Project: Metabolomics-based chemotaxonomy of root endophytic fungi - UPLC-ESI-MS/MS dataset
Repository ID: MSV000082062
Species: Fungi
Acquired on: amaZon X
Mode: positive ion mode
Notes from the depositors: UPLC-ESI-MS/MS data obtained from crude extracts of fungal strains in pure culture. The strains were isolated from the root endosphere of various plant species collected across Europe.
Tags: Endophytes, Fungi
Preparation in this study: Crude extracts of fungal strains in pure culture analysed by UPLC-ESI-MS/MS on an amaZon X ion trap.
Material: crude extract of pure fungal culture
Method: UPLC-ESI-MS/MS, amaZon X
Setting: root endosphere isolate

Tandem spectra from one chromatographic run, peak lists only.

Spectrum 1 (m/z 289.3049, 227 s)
100.111 ... 18
106.075 ... 5
109.048 ... 5
115.839 ... 6
134.093 ... 30
142.121 ... 5
157.082 ... 13
160.010 ... 8
189.978 ... 5
198.103 ... 7
202.158 ... 15
226.991 ... 12
229.967 ... 12
230.182 ... 11
244.084 ... 5
251.084 ... 7
257.994 ... 6
260.084 ... 7
261.131 ... 100
262.161 ... 8
266.330 ... 4
271.167 ... 19

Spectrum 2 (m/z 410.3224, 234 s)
134.093 ... 8
162.092 ... 36
190.049 ... 74
191.098 ... 5
283.121 ... 100
284.144 ... 25
288.862 ... 9
289.107 ... 14

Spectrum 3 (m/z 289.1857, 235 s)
100.064 ... 12
116.052 ... 67
134.104 ... 50
146.080 ... 9
159.075 ... 11
176.995 ... 19
187.023 ... 11
195.112 ... 10
198.053 ... 7
213.162 ... 13
230.011 ... 6
233.873 ... 10
241.155 ... 15
241.843 ... 13
242.960 ... 11
243.991 ... 10
253.054 ... 13
259.250 ... 7
261.214 ... 100
262.170 ... 9
269.998 ... 19
271.120 ... 10

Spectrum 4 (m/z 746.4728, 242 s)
488.114 ... 5
488.341 ... 4
681.898 ... 4
682.251 ... 100
683.279 ... 39
684.309 ... 12
736.835 ... 5

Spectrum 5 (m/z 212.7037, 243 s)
100.042 ... 76
111.083 ... 16
138.095 ... 11
142.147 ... 28
153.030 ... 19
153.181 ... 17
155.147 ... 48
165.991 ... 25
167.990 ... 37
175.147 ... 41
179.013 ... 20
182.848 ... 57
183.113 ... 100
183.867 ... 10
188.991 ... 18
191.802 ... 19
193.052 ... 27
194.100 ... 68
195.772 ... 18
201.897 ... 15

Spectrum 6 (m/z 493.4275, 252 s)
231.066 ... 14
258.992 ... 9
281.938 ... 6
332.053 ... 9
343.933 ... 5
358.073 ... 55
359.239 ... 11
376.129 ... 15
395.037 ... 5
403.755 ... 9
404.116 ... 13
429.014 ... 7
438.490 ... 6
445.820 ... 7
464.242 ... 7
464.970 ... 5
468.706 ... 9
470.541 ... 5
475.138 ... 100
476.134 ... 12
478.053 ... 7
483.340 ... 5

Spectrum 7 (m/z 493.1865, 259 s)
231.013 ... 25
258.986 ... 12
330.148 ... 13
332.009 ... 12
348.059 ... 9
358.065 ... 100
359.103 ... 11
387.176 ... 7
404.044 ... 22
417.865 ... 13
429.103 ... 12
433.080 ... 9
435.178 ... 7
439.399 ... 8
444.226 ... 9
448.422 ... 12
466.180 ... 8
468.772 ... 8
473.674 ... 16
474.028 ... 8
475.201 ... 99
476.059 ... 28

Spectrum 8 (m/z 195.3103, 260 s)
103.113 ... 48
133.081 ... 11
134.961 ... 13
146.935 ... 9
147.090 ... 9
153.053 ... 23
175.119 ... 29
175.988 ... 100
176.897 ... 19
193.148 ... 26

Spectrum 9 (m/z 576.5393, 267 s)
178.088 ... 5
183.106 ... 27
211.114 ... 44
212.214 ... 3
223.145 ... 7
251.129 ... 62
252.037 ... 9
326.179 ... 92
327.206 ... 12
392.169 ... 6
433.261 ... 6
439.275 ... 13
440.255 ... 4
461.238 ... 100
462.210 ... 28
463.204 ... 4
558.252 ... 8
559.231 ... 4
562.897 ... 4

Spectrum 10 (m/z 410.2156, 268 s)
134.084 ... 5
162.060 ... 29
163.094 ... 4
190.022 ... 57
191.052 ... 9
283.128 ... 100
284.148 ... 20
288.165 ... 3
288.718 ... 3
289.067 ... 22

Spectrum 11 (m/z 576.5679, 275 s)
183.128 ... 22
211.109 ... 36
212.142 ... 7
223.144 ... 14
251.076 ... 44
252.143 ... 5
324.184 ... 3
326.143 ... 89
327.046 ... 6
392.239 ... 6
433.251 ... 3
439.246 ... 9
461.226 ... 100
462.241 ... 25
463.162 ... 3
497.959 ... 4
504.116 ... 3
558.244 ... 5
566.081 ... 3

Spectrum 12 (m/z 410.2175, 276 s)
134.113 ... 13
162.070 ... 36
163.085 ... 3
190.050 ... 62
191.064 ... 8
283.143 ... 100
284.164 ... 19
289.048 ... 23

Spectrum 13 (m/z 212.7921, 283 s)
100.024 ... 13
109.084 ... 19
111.146 ... 6
114.108 ... 25
125.084 ... 11
138.162 ... 16
143.931 ... 17
152.959 ... 15
155.129 ... 70
167.147 ... 11
168.964 ... 23
169.927 ... 14
171.020 ... 7
175.132 ... 41
183.054 ... 100
183.158 ... 20
184.053 ... 5
193.118 ... 17
194.046 ... 66
195.003 ... 14
195.150 ... 5

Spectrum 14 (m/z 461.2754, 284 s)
223.181 ... 5
251.059 ... 15
316.083 ... 3
333.935 ... 4
343.117 ... 3
346.232 ... 3
368.810 ... 5
371.210 ... 4
392.154 ... 4
393.117 ... 3
397.063 ... 4
415.179 ... 16
416.228 ... 4
419.085 ... 3
433.241 ... 10
435.022 ... 4
441.908 ... 3
443.129 ... 100
444.148 ... 21
445.367 ... 5
447.303 ... 4
453.783 ... 7

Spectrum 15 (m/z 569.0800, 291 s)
213.041 ... 7
226.116 ... 3
228.211 ... 6
229.066 ... 4
230.070 ... 100
231.009 ... 11
329.153 ... 16
431.209 ... 5
453.299 ... 4
502.714 ... 3
503.290 ... 9
536.491 ... 7
541.721 ... 4
547.022 ... 7
549.283 ... 8

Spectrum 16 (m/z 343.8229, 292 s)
229.126 ... 100
230.114 ... 12
278.096 ... 50
320.658 ... 4
321.116 ... 8
335.114 ... 5

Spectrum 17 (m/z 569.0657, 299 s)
213.007 ... 25
230.085 ... 100
231.074 ... 52
329.154 ... 31
361.955 ... 17
447.258 ... 16
471.174 ... 15
486.116 ... 24
501.255 ... 19
501.749 ... 29
505.992 ... 15
512.773 ... 17
521.971 ... 20
524.925 ... 25
530.848 ... 19
540.464 ... 17
545.110 ... 29
549.163 ... 32
550.076 ... 29
551.965 ... 19
558.710 ... 16
560.753 ... 15

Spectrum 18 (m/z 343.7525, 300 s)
199.029 ... 31
207.212 ... 15
222.116 ... 41
229.122 ... 100
240.027 ... 23
244.932 ... 16
255.049 ... 22
269.117 ... 20
270.956 ... 15
277.999 ... 65
278.173 ... 27
282.211 ... 42
291.678 ... 21
300.868 ... 20
307.023 ... 27
310.775 ... 15
312.071 ... 20
317.101 ... 21
321.085 ... 29
324.871 ... 32
325.083 ... 31
326.081 ... 18

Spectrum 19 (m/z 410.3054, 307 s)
134.106 ... 7
162.077 ... 34
163.071 ... 4
190.049 ... 67
191.098 ... 8
283.185 ... 100
284.163 ... 22
289.083 ... 19

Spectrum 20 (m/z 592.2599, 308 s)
283.104 ... 26
336.181 ... 20
461.184 ... 16
473.205 ... 17
477.358 ... 20
492.200 ... 45
492.711 ... 27
493.232 ... 29
500.283 ... 24
508.165 ... 18
531.907 ... 21
537.629 ... 26
544.626 ... 20
545.834 ... 20
547.225 ... 56
550.210 ... 23
571.074 ... 18
572.475 ... 23
573.253 ... 17
573.744 ... 20
575.234 ... 100
581.562 ... 22

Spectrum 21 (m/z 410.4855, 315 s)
134.149 ... 7
162.076 ... 32
163.103 ... 6
190.050 ... 73
191.041 ... 6
283.157 ... 100
284.146 ... 19
288.775 ... 10
289.091 ... 20
290.092 ... 3
388.285 ... 3
393.166 ... 3

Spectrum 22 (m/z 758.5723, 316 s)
227.030 ... 5
344.152 ... 39
345.211 ... 5
471.189 ... 3
588.198 ... 100
589.251 ... 21
740.322 ... 5

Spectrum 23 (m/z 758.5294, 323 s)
344.099 ... 34
345.112 ... 5
504.743 ... 6
588.206 ... 100
589.171 ... 38
590.241 ... 5
608.216 ... 5
622.582 ... 5
651.637 ... 7
689.961 ... 4
693.753 ... 5
695.109 ... 6
695.682 ... 9
696.148 ... 4
704.547 ... 9
705.584 ... 5
711.428 ... 4
712.626 ... 6
714.207 ... 5
728.633 ... 6
740.290 ... 6
750.241 ... 9

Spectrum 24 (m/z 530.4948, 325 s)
229.116 ... 100
245.102 ... 22
302.045 ... 33
376.154 ... 82
377.149 ... 22
434.397 ... 21
459.161 ... 41
461.796 ... 28
462.428 ... 28
466.985 ... 21
484.021 ... 21
484.891 ... 31
485.864 ... 36
487.182 ... 26
494.108 ... 40
497.094 ... 20
497.492 ... 24
503.119 ... 29
503.296 ... 20
509.708 ... 37
511.083 ... 45
520.232 ... 25

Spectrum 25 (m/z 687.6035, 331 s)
212.081 ... 7
229.129 ... 18
230.206 ... 4
288.073 ... 5
440.221 ... 100
441.233 ... 20
553.259 ... 13
554.232 ... 5
601.175 ... 13
619.164 ... 51
620.147 ... 12
668.301 ... 10
669.199 ... 5
678.174 ... 7
678.715 ... 8

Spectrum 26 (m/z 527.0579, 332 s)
229.084 ... 34
376.137 ... 4
404.902 ... 4
426.192 ... 5
441.682 ... 100
442.193 ... 37
442.729 ... 12
447.754 ... 6
455.169 ... 4
459.449 ... 4
461.201 ... 8
470.249 ... 11
470.680 ... 6
471.749 ... 4
481.977 ... 6
486.106 ... 5
490.522 ... 5
500.231 ... 4
503.730 ... 5
508.458 ... 4
516.267 ... 4
517.747 ... 5

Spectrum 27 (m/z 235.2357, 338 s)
117.048 ... 10
120.983 ... 9
121.990 ... 10
142.053 ... 10
145.101 ... 10
145.959 ... 9
156.991 ... 14
161.025 ... 10
163.111 ... 28
165.119 ... 19
174.993 ... 20
175.978 ... 11
179.122 ... 10
185.053 ... 9
189.057 ... 100
191.004 ... 11
191.999 ... 18
192.936 ... 10
203.171 ... 10
207.019 ... 18
214.960 ... 10
217.056 ... 36

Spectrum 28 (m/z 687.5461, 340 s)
229.066 ... 23
230.092 ... 7
440.204 ... 100
441.243 ... 18
527.054 ... 7
553.260 ... 17
588.208 ... 7
601.174 ... 12
619.193 ... 47
620.129 ... 9
622.174 ... 8
624.679 ... 9
629.237 ... 10
635.648 ... 9
639.684 ... 9
640.142 ... 9
641.693 ... 11
643.586 ... 7
644.087 ... 7
668.212 ... 15
678.174 ... 15
678.734 ... 25

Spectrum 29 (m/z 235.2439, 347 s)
120.980 ... 66
133.178 ... 83
137.077 ... 21
138.020 ... 21
151.088 ... 20
155.078 ... 34
156.991 ... 31
159.136 ... 22
161.071 ... 49
163.046 ... 40
175.073 ... 48
187.094 ... 57
189.057 ... 53
191.053 ... 32
192.209 ... 21
193.177 ... 32
199.116 ... 25
211.860 ... 49
215.007 ... 70
216.096 ... 79
217.029 ... 100
217.278 ... 28

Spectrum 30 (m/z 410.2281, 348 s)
134.129 ... 12
162.090 ... 29
163.066 ... 4
190.055 ... 73
191.004 ... 7
251.048 ... 4
283.159 ... 100
284.118 ... 21
287.166 ... 5
289.097 ... 14
379.183 ... 4

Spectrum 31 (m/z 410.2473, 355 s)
134.130 ... 9
162.115 ... 34
190.056 ... 54
191.044 ... 9
283.155 ... 100
284.163 ... 23
287.120 ... 3
288.689 ... 7
289.038 ... 16
289.214 ... 6

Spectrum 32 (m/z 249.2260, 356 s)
111.044 ... 19
147.080 ... 8
149.079 ... 7
161.928 ... 6
167.022 ... 8
173.100 ... 7
176.042 ... 10
187.056 ... 10
195.929 ... 8
203.225 ... 36
205.071 ... 15
206.999 ... 22
219.060 ... 7
219.817 ... 6
219.989 ... 7
224.910 ... 7
226.954 ... 6
229.169 ... 10
229.834 ... 7
231.053 ... 100
231.990 ... 9
245.803 ... 6

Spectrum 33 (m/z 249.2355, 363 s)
111.049 ... 44
122.865 ... 3
147.111 ... 21
149.073 ... 3
171.958 ... 11
175.118 ... 15
176.093 ... 8
177.123 ... 3
179.086 ... 7
188.053 ... 3
189.000 ... 4
191.096 ... 4
203.094 ... 100
204.952 ... 7
231.097 ... 10
231.293 ... 3
234.054 ... 4

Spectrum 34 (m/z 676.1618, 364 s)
205.131 ... 20
206.026 ... 8
249.034 ... 14
427.926 ... 52
428.952 ... 10
449.750 ... 43
450.795 ... 40
451.810 ... 39
452.787 ... 17
544.944 ... 8
549.972 ... 10
561.703 ... 8
561.996 ... 8
562.913 ... 46
563.851 ... 13
567.114 ... 10
568.275 ... 9
612.575 ... 8
612.977 ... 100
649.283 ... 8
658.068 ... 8
658.970 ... 9

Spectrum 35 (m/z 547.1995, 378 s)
232.950 ... 7
234.959 ... 6
275.152 ... 5
292.976 ... 7
360.021 ... 26
361.990 ... 10
414.972 ... 8
420.020 ... 100
421.019 ... 23
422.024 ... 33
460.058 ... 8
461.005 ... 22
482.999 ... 10
484.001 ... 5
484.955 ... 5
502.011 ... 7
511.952 ... 4
518.016 ... 6
519.098 ... 5
519.304 ... 5
527.998 ... 12
528.881 ... 5

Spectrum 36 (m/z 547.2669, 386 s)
232.952 ... 9
275.015 ... 9
292.924 ... 11
324.989 ... 11
359.966 ... 24
361.980 ... 13
419.995 ... 100
421.035 ... 18
422.003 ... 35
437.088 ... 8
456.273 ... 10
459.990 ... 9
461.092 ... 34
462.062 ... 17
482.968 ... 23
500.087 ... 11
501.022 ... 31
502.069 ... 15
511.046 ... 19
527.977 ... 33
528.982 ... 27
530.028 ... 9

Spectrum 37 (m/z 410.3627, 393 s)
134.126 ... 7
162.108 ... 36
190.063 ... 69
191.069 ... 5
283.164 ... 100
284.156 ... 21
288.100 ... 4
289.006 ... 20
290.065 ... 3
336.102 ... 3
365.058 ... 3
367.932 ... 4
379.178 ... 4

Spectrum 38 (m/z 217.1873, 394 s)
107.064 ... 53
109.138 ... 10
119.069 ... 24
121.007 ... 13
123.022 ... 10
133.083 ... 42
135.047 ... 7
137.129 ... 100
147.024 ... 11
157.106 ... 19
161.108 ... 95
161.994 ... 15
168.956 ... 19
170.960 ... 8
173.084 ... 26
175.120 ... 11
175.968 ... 12
189.058 ... 13
193.972 ... 22
198.182 ... 5
199.091 ... 32
203.992 ... 8

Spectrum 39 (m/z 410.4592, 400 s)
134.092 ... 10
162.045 ... 29
163.057 ... 3
190.041 ... 65
191.026 ... 6
283.127 ... 100
284.153 ... 24
289.104 ... 19

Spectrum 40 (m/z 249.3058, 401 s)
119.133 ... 7
147.093 ... 100
161.125 ... 5
165.056 ... 8
175.074 ... 7
178.985 ... 5
185.117 ... 5
189.123 ... 7
203.098 ... 12
213.110 ... 11
231.083 ... 56

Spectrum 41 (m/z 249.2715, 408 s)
107.122 ... 10
111.015 ... 6
119.063 ... 4
147.091 ... 100
161.003 ... 7
165.054 ... 18
166.959 ... 5
173.011 ... 8
175.135 ... 17
177.897 ... 4
187.085 ... 5
189.038 ... 12
189.244 ... 7
203.146 ... 19
208.022 ... 4
212.116 ... 4
213.092 ... 13
218.085 ... 5
229.082 ... 17
229.845 ... 7
230.173 ... 5
231.042 ... 71

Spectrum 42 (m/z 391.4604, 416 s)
151.031 ... 6
252.999 ... 14
271.055 ... 100
272.053 ... 16

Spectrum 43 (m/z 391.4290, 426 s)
121.004 ... 19
148.924 ... 38
166.994 ... 28
245.156 ... 29
252.990 ... 23
268.197 ... 31
271.042 ... 100
271.934 ... 22
278.852 ... 39
283.085 ... 22
327.044 ... 21
328.050 ... 19
329.043 ... 24
340.897 ... 16
346.938 ... 57
347.714 ... 33
348.111 ... 24
350.376 ... 16
359.875 ... 23
388.339 ... 15
388.912 ... 16
389.285 ... 20

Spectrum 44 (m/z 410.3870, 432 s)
134.129 ... 8
162.108 ... 31
190.072 ... 63
191.046 ... 7
283.146 ... 100
284.140 ... 21
288.725 ... 3
288.997 ... 13
289.178 ... 5
290.097 ... 6

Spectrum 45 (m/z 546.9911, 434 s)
275.092 ... 32
325.019 ... 24
420.009 ... 14
421.033 ... 14
455.066 ... 12
457.085 ... 13
461.020 ... 88
462.004 ... 36
483.027 ... 73
484.027 ... 22
487.050 ... 14
487.956 ... 13
498.981 ... 17
500.063 ... 14
501.007 ... 100
501.962 ... 20
511.011 ... 59
516.952 ... 26
526.980 ... 61
528.028 ... 46
528.999 ... 56
530.040 ... 23

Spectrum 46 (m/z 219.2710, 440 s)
118.116 ... 50
137.084 ... 50
147.084 ... 100
155.084 ... 24
157.053 ... 20
158.928 ... 47
172.920 ... 94
175.985 ... 71
176.911 ... 48
177.801 ... 12
193.889 ... 74
194.863 ... 91
199.241 ... 36
201.927 ... 41
204.083 ... 8

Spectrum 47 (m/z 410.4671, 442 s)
134.095 ... 12
162.088 ... 33
163.026 ... 5
190.049 ... 82
191.039 ... 11
283.149 ... 100
284.152 ... 23
289.053 ... 29
289.878 ... 4
336.164 ... 3

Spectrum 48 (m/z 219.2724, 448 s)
110.021 ... 15
123.053 ... 21
137.084 ... 24
141.022 ... 22
173.027 ... 71
175.146 ... 17
175.964 ... 82
176.933 ... 100
185.959 ... 42
187.053 ... 13
193.883 ... 26
194.903 ... 78
195.991 ... 33
198.117 ... 22
199.035 ... 62
199.912 ... 49
201.178 ... 29

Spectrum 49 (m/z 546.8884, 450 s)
275.011 ... 27
312.946 ... 16
324.989 ... 21
414.995 ... 12
455.030 ... 15
461.020 ... 78
461.996 ... 22
473.019 ... 15
483.009 ... 69
483.992 ... 22
485.044 ... 20
499.013 ... 25
500.992 ... 100
501.990 ... 19
510.958 ... 37
512.034 ... 14
517.021 ... 39
518.040 ... 20
526.994 ... 93
527.953 ... 38
528.988 ... 58
530.004 ... 25

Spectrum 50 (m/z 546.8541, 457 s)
275.041 ... 24
312.992 ... 17
325.001 ... 31
443.096 ... 13
454.970 ... 27
461.048 ... 77
462.026 ... 23
480.184 ... 12
483.018 ... 85
484.024 ... 26
485.001 ... 12
499.060 ... 29
500.031 ... 17
501.053 ... 85
502.021 ... 24
510.999 ... 48
511.985 ... 18
517.007 ... 51
526.957 ... 100
527.954 ... 34
528.964 ... 59
530.027 ... 21

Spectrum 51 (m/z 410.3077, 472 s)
134.118 ... 10
162.047 ... 43
163.069 ... 4
190.067 ... 73
191.046 ... 7
283.148 ... 100
284.147 ... 20
287.085 ... 3
288.312 ... 3
289.055 ... 22
391.189 ... 3
396.397 ... 3

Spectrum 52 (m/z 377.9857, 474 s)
197.162 ... 7
222.961 ... 7
231.100 ... 6
251.136 ... 41
252.126 ... 7
256.988 ... 9
269.008 ... 34
278.931 ... 100
279.881 ... 7
287.042 ... 5
296.896 ... 6
298.156 ... 5
320.875 ... 6
321.317 ... 5
321.993 ... 6
349.041 ... 5
353.080 ... 5
354.722 ... 5
354.996 ... 5
361.154 ... 6
368.430 ... 7
376.038 ... 9

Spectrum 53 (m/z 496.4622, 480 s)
236.959 ... 54
321.928 ... 47
334.150 ... 61
348.273 ... 97
376.044 ... 100
382.991 ... 52
395.976 ... 87
397.077 ... 68
424.205 ... 87
433.963 ... 68
434.786 ... 58
450.054 ... 54
451.989 ... 94
452.218 ... 46
453.155 ... 70
468.839 ... 46
469.901 ... 48
470.306 ... 69
473.554 ... 49
478.133 ... 89
479.123 ... 85
494.678 ... 45

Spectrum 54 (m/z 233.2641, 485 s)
158.960 ... 19
172.986 ... 4
205.082 ... 56
218.070 ... 100

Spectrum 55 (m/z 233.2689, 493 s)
122.137 ... 19
130.022 ... 12
158.975 ... 16
176.928 ... 18
189.209 ... 29
189.898 ... 21
201.022 ... 22
205.178 ... 17
213.053 ... 14
214.803 ... 16
216.928 ... 17
218.002 ... 97
218.824 ... 17
219.112 ... 100
229.905 ... 56

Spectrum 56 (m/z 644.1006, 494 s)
221.991 ... 33
411.980 ... 100
499.775 ... 20
503.117 ... 21
525.085 ... 41
544.114 ... 31
557.675 ... 20
576.985 ... 22
581.672 ... 23
596.187 ... 22
597.518 ... 25
598.056 ... 20
598.909 ... 22
599.346 ... 26
615.856 ... 28
620.367 ... 30
621.091 ... 26
625.488 ... 34
625.861 ... 33
626.367 ... 34
627.012 ... 25
627.256 ... 29

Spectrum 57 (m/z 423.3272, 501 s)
308.136 ... 18
339.095 ... 13
359.156 ... 18
360.195 ... 13
364.273 ... 12
376.043 ... 100
377.148 ... 29
377.869 ... 24
378.429 ... 11
379.216 ... 18
382.061 ... 50
387.188 ... 19
393.768 ... 15
396.085 ... 15
403.252 ... 13
403.891 ... 15
404.290 ... 13
404.817 ... 18
405.216 ... 51
405.772 ... 17
406.196 ... 24
407.206 ... 23

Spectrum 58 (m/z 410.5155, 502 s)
134.138 ... 7
162.095 ... 35
163.133 ... 3
190.041 ... 69
191.058 ... 4
283.146 ... 100
284.130 ... 24
289.034 ... 26

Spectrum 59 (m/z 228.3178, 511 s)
100.067 ... 29
114.098 ... 31
127.990 ... 11
133.116 ... 9
149.053 ... 22
163.116 ... 26
179.959 ... 12
181.130 ... 10
184.022 ... 21
186.951 ... 29
191.125 ... 12
200.084 ... 9
209.111 ... 100
216.865 ... 9
219.053 ... 14

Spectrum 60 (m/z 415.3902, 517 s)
117.086 ... 4
119.113 ... 100
120.066 ... 7
127.023 ... 7
133.066 ... 17
151.075 ... 8
247.052 ... 8
277.099 ... 15
279.098 ... 3
295.020 ... 18
397.132 ... 15
